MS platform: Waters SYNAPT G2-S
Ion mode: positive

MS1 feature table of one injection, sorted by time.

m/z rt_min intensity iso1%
319.818 0.30 1.9e2 -
375.813 0.38 2.4e2 -
177.902 0.38 2.2e2 -
269.911 0.43 5.6e2 -
130.086 0.63 7.7e3 -
156.077 0.71 4.8e3 -
164.930 0.71 3.4e3 -
189.160 0.71 1.7e3 -
112.052 0.77 4.5e3 -
102.091 0.77 4.2e3 -
126.022 0.77 3.7e3 -
383.995 0.77 2.2e3 -
274.035 0.77 2.1e3 -
368.021 0.77 1.5e3 -
291.155 0.77 1.2e3 -
334.110 0.86 4.2e3 -
211.105 0.86 4.0e3 -
144.065 0.86 2.6e3 -
105.110 0.86 2.6e3 -
120.102 0.86 1.9e3 -
309.164 0.86 1.5e3 -
283.019 0.92 2.5e3 -
321.057 0.92 2.3e3 -
483.109 0.92 1.7e3 -
100.076 1.00 7.8e3 -
298.186 1.00 7.2e3 -
350.228 1.00 4.3e3 -
489.112 1.00 3.4e3 -
375.134 1.00 2.7e3 -
216.123 1.00 2.4e3 -
244.118 1.00 2.2e3 -
233.149 1.00 1.7e3 -
344.085 1.00 1.6e3 -
189.134 1.00 1.4e3 -
175.119 1.00 1.3e3 -
127.033 1.06 7.1e3 -
298.096 1.06 6.7e3 -
495.122 1.06 5.9e3 -
479.148 1.06 5.1e3 -
457.167 1.06 5.0e3 -
